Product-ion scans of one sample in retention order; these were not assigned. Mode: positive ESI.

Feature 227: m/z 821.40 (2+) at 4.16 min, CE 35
m/z (Th)	INTENSITY
682.47	999
813.13	894
668.31	662
1169.51	658
812.44	645
804.55	630
1246.54	607
1226.52	503
733.63	491
677.12	453
725.00	421
1133.45	400
668.98	347
1227.60	346
1247.70	342
702.05	331
738.79	320
799.16	320
690.90	306
478.29	283
1170.46	282
803.74	267
962.46	249
739.43	245
396.14	236
1070.52	220
1134.59	191
747.69	190
648.42	185
660.15	182
577.29	180
1141.56	177
583.48	176
1363.60	168
693.38	162
791.27	160

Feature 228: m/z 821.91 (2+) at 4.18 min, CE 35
m/z (Th)	INTENSITY
812.63	999
682.21	638
668.58	623
813.46	495
804.25	469
1246.66	433
739.11	420
677.15	391
1226.51	371
1169.48	365
799.17	346
1133.51	287
725.21	287
683.10	257
1227.54	247
1247.61	209
1170.49	195
1134.62	193
805.10	192
577.38	185
962.45	168
478.29	165
701.81	156
583.35	151
396.23	151
691.03	145
660.38	130
680.43	129
1070.51	126
674.02	125
800.03	125
1141.57	121
733.50	117
421.24	114
1228.74	110
659.58	109

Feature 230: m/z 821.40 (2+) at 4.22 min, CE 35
m/z (Th)	INTENSITY
812.69	999
682.41	893
1169.50	565
739.03	553
1226.49	529
804.57	516
668.26	438
803.83	347
1133.54	324
799.10	274
1246.63	258
1227.43	236
733.40	234
676.82	233
701.84	218
1247.66	215
813.55	213
1070.50	208
1363.59	191
421.30	188
690.78	167
962.43	167
691.44	165
791.60	163
396.24	161
1170.57	158
648.41	136
669.89	134
734.07	131
478.26	130
577.42	129
1059.49	124
668.95	122
1141.47	121
1134.59	120
724.93	117

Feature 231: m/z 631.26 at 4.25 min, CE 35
m/z (Th)	INTENSITY
599.24	999
567.17	70
387.29	64
365.30	55
419.28	38
335.21	31

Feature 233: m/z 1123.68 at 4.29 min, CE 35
m/z (Th)	INTENSITY
1065.61	999
1105.64	250
994.56	77
1037.65	44
1095.72	34
1066.69	33
863.54	22

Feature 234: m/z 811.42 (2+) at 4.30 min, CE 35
m/z (Th)	INTENSITY
736.78	999
680.24	457
737.56	244
788.54	182
723.03	180
666.18	169
1165.55	164
680.98	129
1164.54	109
1222.58	70
1066.50	63
794.19	61
1065.44	55
793.44	52
1166.55	44
787.92	42
1221.55	41
728.02	41
666.92	38
995.48	37
1223.69	36
801.80	32
671.73	27
308.23	27
994.43	26
802.42	20

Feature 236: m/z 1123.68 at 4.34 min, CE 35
m/z (Th)	INTENSITY
1065.61	999
1105.67	241
994.56	65
1037.62	40
1095.62	39
1066.67	38

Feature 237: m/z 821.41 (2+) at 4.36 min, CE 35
m/z (Th)	INTENSITY
682.49	999
813.12	796
668.47	668
804.22	640
799.21	567
1226.49	498
812.40	472
1169.40	399
1246.53	391
739.12	386
691.01	376
1227.54	353
733.62	319
725.07	272
648.37	269
478.20	267
677.25	267
1133.48	247
1134.48	217
396.20	203
791.53	201
1070.51	197
962.38	174
577.24	171
1059.62	168
1247.64	163
631.52	161
804.89	160
701.85	151
790.39	132
1141.62	127
1170.66	126
693.56	125
730.76	116
747.33	110
421.30	108

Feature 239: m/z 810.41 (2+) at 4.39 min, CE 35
m/z (Th)	INTENSITY
736.51	999
680.03	576
1164.48	198
666.07	162
722.57	155
787.89	134
793.18	107
1221.55	91
1065.44	86
1165.63	83
788.58	56
727.68	53
994.51	47
1222.58	33
1066.55	30
308.27	26
671.39	23
801.48	22
1358.65	20

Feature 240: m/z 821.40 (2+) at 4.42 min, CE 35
m/z (Th)	INTENSITY
813.03	999
668.55	604
1169.52	500
683.07	473
682.35	425
1226.49	407
738.97	380
804.17	376
1133.48	359
812.39	359
691.02	335
1246.57	331
733.70	302
804.85	258
1227.56	239
478.22	237
648.36	212
1247.54	206
702.18	204
1134.57	199
800.05	192
1170.53	189
725.56	179
396.24	161
747.63	158
1070.31	156
799.19	154
962.50	153
577.30	141
421.39	138
583.33	135
659.98	135
1059.57	134
674.10	127
1042.52	124
661.07	123

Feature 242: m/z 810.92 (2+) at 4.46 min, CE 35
m/z (Th)	INTENSITY
736.58	999
680.07	492
1164.51	142
722.60	139
666.05	135
787.91	109
737.45	94
788.52	91
1165.56	84
1221.54	83
1065.49	76
793.13	65
681.03	54
727.73	44
1222.63	41
994.51	40
1066.51	32
793.87	30
308.30	23
728.48	22

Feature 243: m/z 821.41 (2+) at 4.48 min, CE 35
m/z (Th)	INTENSITY
812.76	999
804.17	535
739.09	492
682.36	477
1169.49	398
1226.45	372
813.61	358
668.32	357
677.00	337
1246.60	277
683.11	274
668.94	270
478.34	263
1227.52	258
691.00	245
702.10	223
1247.52	215
733.51	209
1133.47	204
804.99	204
799.60	173
962.61	173
1134.54	171
396.29	145
739.85	143
673.73	141
1070.56	141
648.47	139
798.82	139
583.40	136
791.59	126
726.15	125
725.29	124
577.37	124
1170.64	118
730.26	116

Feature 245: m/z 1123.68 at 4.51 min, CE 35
m/z (Th)	INTENSITY
1065.58	999
1105.67	253
994.55	74
1037.64	37
1066.65	37
1095.62	34
863.45	24
898.66	21

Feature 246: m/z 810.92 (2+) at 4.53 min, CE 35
m/z (Th)	INTENSITY
736.40	999
680.04	899
737.02	689
788.10	439
1164.50	278
722.65	243
666.01	206
1165.60	147
793.58	144
1065.49	142
1221.54	136
680.92	98
994.52	91
728.12	74
792.81	57
1222.58	54
788.95	53
1066.60	53
666.84	41
308.28	40
421.27	39
995.50	35
456.13	32
723.47	32
671.16	31
439.10	30
1166.62	30
1358.47	27
538.30	26
658.33	25
691.11	22
555.33	21
714.19	20
671.91	20

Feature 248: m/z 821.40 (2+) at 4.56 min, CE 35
m/z (Th)	INTENSITY
812.74	999
682.43	693
804.18	646
668.50	517
1226.47	444
1246.61	411
739.03	407
1169.43	350
1227.57	322
798.98	306
725.12	253
1133.56	243
690.78	231
676.85	220
1247.61	212
648.36	195
478.24	192
962.43	186
396.30	174
1070.43	158
1170.41	158
733.41	148
583.37	142
673.64	141
747.28	139
577.40	137
813.55	135
1134.59	135
702.00	134
659.71	132
1363.71	126
791.51	125
734.08	115
693.43	114
805.01	111
1059.43	105

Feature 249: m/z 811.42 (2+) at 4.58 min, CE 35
m/z (Th)	INTENSITY
736.90	999
680.20	467
788.32	147
1165.56	144
722.90	128
681.00	126
666.50	117
1164.53	86
1222.61	69
789.07	66
1066.44	57
728.03	50
793.25	45
1166.55	45
801.87	42
737.97	39
1065.47	36
793.88	34
1221.59	34
995.48	33
308.13	28
994.49	24
1223.55	23
802.56	23
665.70	22
1359.58	20

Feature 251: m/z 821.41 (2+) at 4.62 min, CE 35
m/z (Th)	INTENSITY
682.50	999
812.70	910
804.22	612
668.55	518
813.62	443
1169.43	428
1226.49	410
1246.56	401
1133.43	334
725.14	303
738.80	281
1247.54	271
739.44	246
691.00	246
805.10	239
702.09	232
1227.47	223
478.23	205
676.94	202
747.55	195
1170.48	187
648.32	178
798.85	168
577.41	167
1134.38	159
1070.47	144
733.52	142
1228.57	134
792.32	119
396.33	118
1076.59	115
683.37	111
1141.52	111
1248.61	110
799.76	110
693.67	110

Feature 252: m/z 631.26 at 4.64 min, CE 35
m/z (Th)	INTENSITY
599.27	999
387.22	75
567.23	71
419.15	42
365.39	40
397.29	26
333.21	23

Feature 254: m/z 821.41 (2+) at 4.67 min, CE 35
m/z (Th)	INTENSITY
812.71	999
804.20	624
682.55	583
1226.48	468
1169.49	419
1133.50	376
668.29	361
1246.56	350
725.17	326
668.90	288
1227.59	269
1247.52	265
813.39	251
676.98	244
702.13	230
805.07	213
799.50	203
738.76	201
396.22	200
478.21	191
733.41	188
648.54	187
1134.59	183
690.78	181
660.10	175
798.90	175
771.22	173
693.47	156
734.04	153
962.57	152
1070.51	143
1170.56	141
1076.52	134
583.39	130
1141.59	128
791.00	126

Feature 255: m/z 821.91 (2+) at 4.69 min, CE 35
m/z (Th)	INTENSITY
812.74	999
682.50	765
739.04	468
804.17	399
1226.52	375
1169.53	326
813.58	318
1246.56	315
668.98	310
677.12	266
805.01	250
1133.55	230
1227.56	224
1247.66	217
799.23	214
478.34	199
691.10	197
1170.59	190
668.28	175
1134.55	175
648.37	170
1070.45	153
396.21	152
724.83	148
701.97	142
733.39	138
600.93	120
725.53	119
734.14	118
693.38	116
962.35	106
577.48	104
1228.66	103
791.59	101
800.10	101
747.63	99

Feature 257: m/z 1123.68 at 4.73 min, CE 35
m/z (Th)	INTENSITY
1065.60	999
1105.63	241
994.58	71
1037.62	39
1066.54	37
1095.68	36
863.51	31

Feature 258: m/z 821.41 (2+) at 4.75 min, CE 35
m/z (Th)	INTENSITY
812.63	999
804.21	683
682.50	679
668.63	594
739.05	519
1246.53	390
1226.51	351
1133.63	320
1169.42	312
677.15	280
478.24	240
690.78	233
1247.66	229
1227.48	226
798.89	197
724.91	191
804.97	189
733.39	179
962.59	176
648.38	166
1170.49	151
421.24	141
813.44	141
702.01	124
583.46	123
670.08	123
1059.53	122
1042.32	122
734.02	119
396.30	116
1070.50	113
659.88	112
791.52	110
747.40	106
771.20	103
800.41	97

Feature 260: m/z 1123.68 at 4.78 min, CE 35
m/z (Th)	INTENSITY
1065.59	999
1105.64	245
994.56	81
1037.62	44
1066.68	40
1095.62	37
863.40	31

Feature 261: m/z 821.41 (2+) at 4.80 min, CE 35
m/z (Th)	INTENSITY
813.13	999
682.31	888
1169.53	734
804.17	712
1226.50	696
812.40	639
668.53	636
1246.59	581
725.10	490
682.99	438
1133.59	431
738.81	413
691.07	402
804.97	383
1227.62	352
962.35	313
1247.72	298
396.15	272
1170.57	268
1141.59	258
648.43	256
660.19	252
677.48	250
1070.52	229
478.31	228
669.19	218
676.87	209
1363.61	209
739.43	203
798.80	194
733.40	194
799.49	180
747.32	167
1059.44	157
421.44	152
771.03	149

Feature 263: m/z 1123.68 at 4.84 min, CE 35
m/z (Th)	INTENSITY
1065.64	999
1105.64	227
994.59	71
1095.65	41
1066.61	40
1037.61	40
863.52	21

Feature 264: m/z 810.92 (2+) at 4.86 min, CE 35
m/z (Th)	INTENSITY
736.61	999
679.82	314
680.46	273
788.16	207
1164.49	176
666.05	156
737.45	107
1165.48	97
1065.51	91
722.33	89
723.09	86
1221.53	81
793.12	61
1222.53	47
727.65	42
994.43	40
793.96	32
1066.52	32
728.46	31
1166.61	31
995.45	30
802.13	28
308.22	26
789.08	26
671.05	22
666.89	21

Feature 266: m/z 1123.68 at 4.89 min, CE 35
m/z (Th)	INTENSITY
1065.60	999
1105.61	257
994.56	82
1066.60	56
1037.62	36
1095.65	30

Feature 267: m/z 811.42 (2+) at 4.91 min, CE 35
m/z (Th)	INTENSITY
737.07	999
680.18	488
736.39	252
681.03	175
1165.55	168
666.24	161
788.30	147
722.82	124
793.79	116
1164.56	112
788.95	74
1066.55	65
1065.48	63
1222.59	61
1166.54	52
728.46	51
727.73	51
666.93	47
723.49	45
994.50	35
1221.58	34
801.83	29
456.22	27
995.46	26
1067.54	24
308.10	22
802.50	21
1223.69	20

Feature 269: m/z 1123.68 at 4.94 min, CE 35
m/z (Th)	INTENSITY
1065.61	999
1105.64	249
994.64	72
1066.56	52
1095.64	37
1037.66	35
863.56	23

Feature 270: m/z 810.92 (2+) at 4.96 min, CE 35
m/z (Th)	INTENSITY
736.56	999
680.10	467
1164.53	159
666.03	121
722.59	115
788.63	109
1165.51	101
737.44	92
787.89	89
793.03	79
1065.49	78
1221.52	76
727.79	41
1066.57	39
994.48	37
680.99	35
793.93	33
1222.51	30
308.25	29
439.25	24
802.01	22
456.30	22
995.49	21

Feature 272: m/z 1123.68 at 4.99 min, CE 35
m/z (Th)	INTENSITY
1065.60	999
1105.65	237
994.58	67
1037.59	47
1066.72	45
1095.62	29
863.47	25

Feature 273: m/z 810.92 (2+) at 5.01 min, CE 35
m/z (Th)	INTENSITY
736.58	999
680.48	252
679.80	248
1164.56	175
788.10	156
666.09	149
722.62	145
1165.56	89
737.46	85
727.67	66
1065.48	65
1221.54	60
793.14	50
1222.60	50
994.45	39
801.66	35
1066.57	34
794.10	27
308.32	26
1166.69	25
456.20	22

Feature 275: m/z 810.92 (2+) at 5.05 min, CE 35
m/z (Th)	INTENSITY
736.38	999
680.10	898
737.00	731
788.11	295
1164.57	287
666.11	233
722.45	173
1165.61	163
1065.48	132
793.63	124
1221.53	116
723.08	95
681.03	84
727.84	81
1066.50	73
994.51	64
792.79	62
1222.59	61
801.70	48
773.36	42
538.32	41
308.25	38
456.22	34
439.28	31
788.95	29
671.37	26
995.49	25
626.41	25
745.58	23
1166.56	20

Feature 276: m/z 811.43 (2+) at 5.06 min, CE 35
m/z (Th)	INTENSITY
736.62	999
680.52	357
679.83	257
737.49	203
788.53	160
1164.55	147
666.18	123
1165.55	119
723.08	96
1065.47	77
787.87	77
801.85	76
793.23	66
1221.51	62
722.42	60
1222.56	53
1066.54	48
794.06	43
1166.58	39
994.49	36
667.01	35
727.78	33
728.60	29
308.22	24
696.81	24
995.57	22
1223.60	20

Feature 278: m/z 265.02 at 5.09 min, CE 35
m/z (Th)	INTENSITY
223.93	999
241.76	175

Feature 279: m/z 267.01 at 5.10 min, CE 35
m/z (Th)	INTENSITY
225.90	999
243.75	176

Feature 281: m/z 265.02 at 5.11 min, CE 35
m/z (Th)	INTENSITY
223.92	999
241.85	182

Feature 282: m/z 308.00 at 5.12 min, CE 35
m/z (Th)	INTENSITY
280.01	999
244.07	916
265.97	540
201.98	297
245.06	128
174.99	93
209.17	91
208.08	73
267.03	38
180.10	36
237.95	35
216.09	25
222.93	24

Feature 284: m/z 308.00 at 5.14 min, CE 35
m/z (Th)	INTENSITY
280.00	999
244.06	814
265.96	519
201.96	282
245.05	125
209.19	82
174.98	76
208.09	76
266.98	33
180.08	32
237.98	28
222.97	22

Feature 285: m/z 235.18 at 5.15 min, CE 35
m/z (Th)	INTENSITY
86.08	999

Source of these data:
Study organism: Hevea brasiliensis
Instrument: LTQ-FT (Thermo Fisher Scientific)
This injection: tissue: leaf; isolate: KDRI2022_MSR1_SSP002; organism: Hevea brasiliensis
Project: Hevea brasiliensis leaf metabolite analysis
Accession: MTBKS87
